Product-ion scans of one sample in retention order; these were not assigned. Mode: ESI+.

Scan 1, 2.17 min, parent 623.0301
125.9926	4
269.9357	5
287.9500	5
289.9431	5
290.9270	5
291.9367	6
309.9485	3
331.9531	11
333.9491	5
349.9622	4
351.9614	10
352.9467	5
353.9493	4
373.9615	5
391.9758	4
393.9730	25
395.9692	6
411.9809	3
413.9746	15
414.9587	4
415.9770	14
455.9842	20
457.9780	6
475.9935	26
477.9892	35
478.9773	4
493.9982	5
540.0059	100
541.0027	11
558.0127	32
559.0151	4
623.0326	91

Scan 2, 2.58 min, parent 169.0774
115.0110	5
115.0528	10
142.0621	10
169.0779	100

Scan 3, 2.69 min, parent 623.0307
125.9903	5
204.9768	3
245.9346	3
269.9347	3
287.9456	5
289.9443	5
290.9280	5
291.9337	3
309.9471	4
311.9509	4
329.9519	3
331.9539	15
333.9498	4
351.9580	8
352.9489	4
353.9546	5
354.9370	4
371.9669	4
373.9655	5
393.9719	20
394.9709	3
395.9614	5
413.9771	16
415.9689	13
416.9555	4
455.9865	23
457.9828	6
475.9955	21
476.9928	3
477.9901	38
478.9897	6
540.0054	100
541.0052	11
558.0211	33
559.0160	4
623.0328	79

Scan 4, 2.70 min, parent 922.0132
193.1615	4
300.9725	4
301.0668	56
302.0786	6
554.7018	4
678.0048	5
790.9739	7
922.0125	100

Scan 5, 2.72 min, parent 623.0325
125.9906	4
168.0019	3
206.9741	3
245.9391	3
248.9793	4
267.9418	3
269.9301	4
274.9299	4
287.9450	7
289.9444	7
290.9282	4
291.9378	5
311.9511	5
329.9553	4
331.9535	12
333.9459	3
351.9597	10
353.9574	4
371.9674	4
373.9599	4
393.9704	21
395.9702	5
411.9820	4
413.9764	16
415.9728	17
416.9646	3
455.9895	25
457.9844	6
475.9929	21
477.9893	39
478.9818	5
540.0063	100
541.0107	13
558.0172	34
559.0165	4
623.0311	84

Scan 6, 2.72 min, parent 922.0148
301.0731	19
302.0675	4
658.7280	4
790.0056	4
920.4312	4
922.0082	100

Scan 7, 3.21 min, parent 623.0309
125.9941	5
204.9739	5
247.9347	4
269.9346	5
287.9465	6
289.9440	9
290.9262	5
291.9362	4
292.9232	5
309.9502	5
311.9493	5
329.9605	4
331.9524	14
333.9539	4
351.9599	12
353.9530	5
371.9697	5
373.9666	6
391.9734	4
393.9696	26
395.9701	6
411.9801	4
413.9741	15
415.9721	17
455.9870	23
457.9846	8
475.9911	20
476.9961	3
477.9893	43
478.9824	4
540.0054	100
541.0112	13
558.0172	34
559.0106	4
602.0222	4
623.0319	91

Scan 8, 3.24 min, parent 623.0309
125.9912	6
245.9354	4
269.9372	5
287.9488	7
289.9386	6
290.9178	4
291.9394	6
292.9234	4
309.9476	3
311.9505	3
329.9510	4
331.9534	11
351.9654	9
352.9497	4
353.9560	6
373.9689	6
391.9728	5
393.9706	27
395.9673	7
411.9853	5
413.9782	16
415.9732	13
416.9607	5
455.9871	21
457.9863	9
475.9932	24
477.0018	4
477.9901	43
478.9847	8
540.0062	100
541.0062	12
558.0154	38
559.0187	4
623.0315	98

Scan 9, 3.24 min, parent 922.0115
303.0876	3
427.0338	4
560.8083	3
622.0194	4
792.0506	4
922.0121	100

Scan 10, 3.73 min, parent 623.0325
125.9916	5
204.9720	3
245.9326	4
269.9365	5
274.9382	3
287.9485	10
289.9424	10
290.9289	4
291.9391	5
292.9287	3
329.9606	4
331.9537	12
333.9477	4
349.9603	4
351.9597	10
352.9460	3
353.9552	6
373.9539	3
391.9741	4
393.9704	23
395.9602	3
411.9819	6
413.9776	15
415.9704	17
416.9613	3
455.9877	25
457.9843	6
475.9940	17
477.9888	42
478.9890	7
493.9977	3
540.0049	100
541.0083	12
558.0178	32
559.0191	4
623.0341	91

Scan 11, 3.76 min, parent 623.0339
204.9743	3
247.9334	3
248.9804	3
269.9357	5
274.9339	3
287.9413	6
289.9464	6
290.9262	5
291.9374	4
311.9539	3
329.9567	4
331.9516	11
333.9482	5
349.9640	3
351.9592	8
353.9452	4
371.9633	3
373.9634	4
391.9689	4
393.9681	22
395.9653	4
413.9796	17
415.9717	14
416.9664	3
455.9872	19
457.9804	4
475.9903	22
477.9891	36
478.9929	4
494.0055	4
539.8562	3
540.0059	100
541.0120	11
558.0173	30
559.0160	5
623.0314	84

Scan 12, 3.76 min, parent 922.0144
610.1493	5
790.0253	7
838.7256	6
922.0114	100

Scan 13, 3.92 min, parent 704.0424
123.0526	5
184.0726	38
342.9126	5
602.0124	9
644.0162	100
645.0217	12

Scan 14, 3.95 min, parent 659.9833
98.9898	4
129.1092	4
240.0258	4
462.2758	6
463.2558	6
504.1262	4
536.2063	6
537.2248	9
538.1974	5
538.2535	5
542.0884	4
542.1278	6
542.2485	100
543.2530	48
544.2308	7
554.2454	6
560.2323	5
561.2676	5
564.2022	6
656.1871	4
658.1803	7

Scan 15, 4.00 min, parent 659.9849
258.9138	5
265.1846	5
502.2605	9
518.2242	10
542.0853	5
542.2477	100
543.2621	22
544.2653	9
560.2783	12
570.2355	5
588.1998	6
658.1720	6

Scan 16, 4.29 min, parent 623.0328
245.9373	4
269.9344	4
289.9442	7
290.9284	4
311.9431	4
331.9543	11
333.9485	4
351.9608	9
353.9525	4
373.9642	5
393.9712	22
395.9675	4
413.9760	14
415.9715	14
455.9860	18
457.9866	6
475.9929	20
477.9900	40
478.9835	5
540.0068	97
541.0066	12
558.0169	31
559.0231	5
623.0311	100

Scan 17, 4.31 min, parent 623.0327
125.9932	4
269.9370	5
287.9481	4
289.9431	6
290.9298	5
309.9512	4
329.9596	4
331.9532	11
333.9502	4
351.9620	8
353.9548	5
373.9638	5
391.9735	4
393.9702	22
395.9652	4
413.9761	14
415.9720	15
455.9893	19
457.9850	6
475.9930	22
477.9881	40
478.9891	5
540.0066	100
541.0093	12
558.0176	36
559.0179	4
623.0317	96

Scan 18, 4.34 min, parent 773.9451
126.0254	2
227.1418	2
319.2368	2
337.2459	14
338.2566	5
352.1586	2
462.1475	3
462.2660	100
463.2653	27
464.2679	10
480.2116	5
480.2799	42
481.2693	8
482.2762	5
498.2900	22
499.2952	10
500.2725	2
516.3011	9
517.3060	2

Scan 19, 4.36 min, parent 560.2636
103.0510	1
145.1033	1
199.0044	1
213.1659	1
219.1420	1
319.2363	2
337.2512	2
337.2856	1
506.2323	3
524.2519	3
525.2474	2
526.2325	1
534.2113	1
554.2505	2
555.2457	1
557.2448	2
558.2086	1
558.2522	3
560.2617	100

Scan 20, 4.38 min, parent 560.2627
169.9920	2
187.1469	2
506.2406	1
522.2286	2
554.2399	2
555.2751	1
556.2386	2
557.2599	2
558.1793	2
558.2401	2
560.2643	100

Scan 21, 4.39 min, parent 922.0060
424.6652	6
560.2695	18
561.2627	6
729.1285	5
784.1339	6
880.2253	5
922.0126	100

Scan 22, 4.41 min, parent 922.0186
314.1377	4
560.2565	14
789.9874	6
868.8712	4
922.0121	100

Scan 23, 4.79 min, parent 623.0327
125.9878	4
204.9745	4
245.9309	3
269.9349	6
274.9355	4
287.9461	6
289.9423	7
290.9236	5
291.9258	3
309.9501	4
311.9494	4
329.9584	7
331.9550	14
333.9453	5
351.9607	11
353.9569	9
354.9433	3
371.9707	5
373.9634	7
391.9791	5
393.9698	28
395.9615	3
411.9823	4
413.9772	15
415.9744	15
455.9862	23
457.9850	10
475.9933	26
477.9913	45
478.9942	7
540.0059	100
541.0059	14
558.0182	37
559.0258	5
602.0250	4
623.0322	95

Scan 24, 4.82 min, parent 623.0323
125.9884	5
204.9760	5
245.9242	4
267.9409	3
269.9342	5
274.9230	4
287.9485	4
289.9466	10
290.9273	5
291.9381	4
311.9428	5
329.9605	4
331.9546	11
332.9423	4
333.9566	5
349.9595	4
351.9616	12
353.9469	4
354.9362	4
373.9694	5
393.9693	26
395.9665	6
413.9765	17
415.9726	16
416.9492	4
455.9860	20
457.9822	8
475.9944	30
477.9867	40
478.9899	7
540.0052	100
541.0161	15
558.0134	36
559.0234	7
623.0322	95

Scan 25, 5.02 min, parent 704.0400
134.0171	3
184.0734	96
185.0761	14
260.1627	3
374.9015	3
388.8108	3
452.9846	3
554.9474	3
644.0132	100
645.0151	19
646.0297	5

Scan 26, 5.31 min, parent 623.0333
125.9912	5
247.9318	3
248.9817	3
269.9366	3
285.9561	3
287.9489	4
289.9427	8
290.9260	5
291.9247	3
329.9529	5
331.9561	10
333.9525	5
349.9580	3
351.9588	10
352.9421	4
353.9589	5
373.9664	4
391.9748	4
393.9698	23
395.9622	3
411.9754	5
413.9735	15
415.9721	11
416.9673	3
455.9854	21
457.9871	7
475.9936	20
477.9915	44
478.9838	5
494.0115	3
540.0070	100
541.0098	11
558.0156	32
559.0152	5
623.0332	74

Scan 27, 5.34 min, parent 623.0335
125.9920	6
168.0025	4
204.9780	5
247.9270	4
248.9816	5
267.9379	4
269.9343	5
289.9466	9
290.0083	4
290.9271	5
292.9260	4
329.9577	5
331.9528	13
333.9486	5
351.9630	9
352.9406	5
353.9555	9
373.9618	6
391.9684	4
393.9668	27
395.9720	4
413.9745	19
414.9638	4
415.9763	14
416.9638	3
455.9858	23
457.9791	6
475.9942	25
476.9971	3
477.9890	42
478.9834	6
540.0078	100
541.0079	11
558.0198	34
559.0200	4
623.0338	87

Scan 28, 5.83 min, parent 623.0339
167.9999	4
185.9525	4
204.9721	4
245.9251	4
269.9405	4
289.9393	8
290.9362	4
291.9389	5
292.9286	4
311.9502	5
329.9560	3
331.9530	16
333.9506	8
351.9571	10
353.9554	7
354.9403	5
371.9641	4
391.9825	4
393.9716	25
394.9759	4
395.9666	6
413.9671	15
415.9734	14
416.9561	5
455.9849	24
457.9837	9
475.9913	22
477.9887	49
478.9789	6
496.0083	3
539.8899	4
540.0040	95
541.0137	12
558.0118	34
559.0238	6
623.0342	100

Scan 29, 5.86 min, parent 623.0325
125.9925	5
204.9780	4
285.9502	4
287.9422	5
289.9504	6
290.9301	4
291.9384	6
292.9237	5
309.9517	6
329.9549	6
331.9508	14
333.9506	7
349.9641	4
351.9612	11
352.9449	6
353.9554	4
354.9330	4
373.9684	7
391.9753	4
393.9733	21
395.9696	6
411.9781	4
413.9796	16
414.9708	3
415.9700	12
416.9614	4
455.9868	24
457.9871	6
475.9954	24
477.9899	36
478.9843	8
540.0063	100
541.0057	16
558.0125	29
559.0236	4
623.0322	85

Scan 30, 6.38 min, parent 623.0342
184.0690	3
204.9672	4
245.9331	4
248.9824	4
269.9375	6
274.9361	3
287.9447	4
289.9444	11
290.9277	4
291.9366	5
309.9503	4
329.9552	5
331.9508	16
333.9457	5
349.9697	4
351.9574	8
352.9407	4
353.9521	6
373.9667	6
393.9680	18
395.9722	5
413.9767	17
414.9679	3
415.9707	18
455.9870	22
457.9827	10
475.9941	23
477.9864	39
478.9954	4
494.0035	3
540.0052	100
541.0054	9
558.0123	29
558.9816	3
559.0228	3
623.0330	89

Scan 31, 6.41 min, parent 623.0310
125.9914	5
184.0695	6
204.9720	6
268.9858	4
269.9319	4
287.9485	4
288.9326	4
289.9414	10
290.9284	8
311.9468	4
329.9561	8
331.9496	12
332.9434	4
333.9410	4
349.9667	5
351.9616	11
353.9577	8
373.9526	4
391.9779	3
393.9661	20
395.9660	4
411.9731	4
413.9713	16
414.9678	4
415.9742	11
416.9602	7
455.9849	15
457.9823	10
475.9894	21
477.9881	38
478.9727	6
539.9067	7
540.0026	100
541.0118	16
558.0151	32
623.0314	86

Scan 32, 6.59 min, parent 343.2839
184.0311	8
184.0730	100
216.9257	4
256.2540	5
261.9718	4
264.2695	25
265.2690	19
341.2636	10

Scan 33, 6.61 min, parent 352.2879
100.1150	3
104.1043	2
109.1049	2
125.0008	11
184.0719	100
185.0793	4
256.2646	7
264.2656	58
265.2673	12
266.2819	2

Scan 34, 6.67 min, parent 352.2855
124.9988	8
184.0731	100
185.0783	3
236.2234	3
264.2685	40
265.2094	3
265.2760	13
266.2745	2

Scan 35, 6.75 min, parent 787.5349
108.0508	7
115.0375	6
125.0002	8
133.0891	8
164.0127	5
179.1103	5
184.0723	100
185.0710	8
341.3098	5
377.9177	5
542.4855	13
543.4515	5
543.5140	7
601.5175	7
647.4910	8
666.4771	12
667.4945	12
725.5201	5
725.5555	7
727.5679	7
745.4780	6

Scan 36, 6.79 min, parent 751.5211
125.0004	11
146.9824	10
175.0827	6
184.0727	100
190.9247	6
256.9962	6
260.1109	6
330.9341	6
361.2960	6
406.9562	6
413.2676	6
425.2062	8
457.2838	6
542.4762	7
543.4844	6
547.4683	11
552.2167	6
569.4178	12
569.5046	12
693.4851	9
694.4837	6
751.5242	83

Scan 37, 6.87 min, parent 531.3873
140.0697	7
166.9317	3
184.0752	4
306.1910	3
349.1764	3
513.2201	4
525.2634	3
531.3864	100

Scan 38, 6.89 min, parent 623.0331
125.9920	4
184.0743	6
204.9754	5
245.9312	4
247.9239	4
269.9323	4
287.9442	4
289.9416	7
290.9311	6
291.9392	4
329.9523	5
331.9530	16
333.9519	4
351.9578	12
353.9541	5
373.9728	6
391.9682	4
393.9668	17
395.9645	6
413.9740	18
415.9706	9
416.9728	5
455.9884	21
457.9571	5
457.9974	5
475.9914	22
477.9923	38
478.9982	5
494.0094	4
540.0047	100
541.0077	13
558.0188	29
559.0333	4
602.0397	4
619.4427	4
623.0299	84

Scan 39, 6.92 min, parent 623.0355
125.9914	5
167.9992	5
184.0714	5
287.9483	7
289.9432	9
290.0037	4
290.9222	7
291.9456	5
292.9299	5
309.9557	6
329.9551	6
331.9517	13
333.9599	4
349.9793	4
351.9610	9
352.9377	4
353.9492	7
371.9724	4
373.9621	5
391.9774	4
393.9698	20
395.9656	5
413.9765	16
415.9715	21
455.9856	20
457.9895	11
475.9957	24
477.9888	42
478.9820	6
493.9831	4
540.0031	100
541.0123	14
558.0181	37
559.0233	5
620.4384	4
623.0318	86

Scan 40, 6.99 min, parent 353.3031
124.9996	5
138.1337	2
184.0716	100
185.0728	5
256.2633	2
264.2669	50
265.2714	12

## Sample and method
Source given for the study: animalia
Acquired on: maXis
Preparation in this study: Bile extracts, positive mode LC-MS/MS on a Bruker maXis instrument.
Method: positive mode LC-MS/MS, maXis
Material: bile
Data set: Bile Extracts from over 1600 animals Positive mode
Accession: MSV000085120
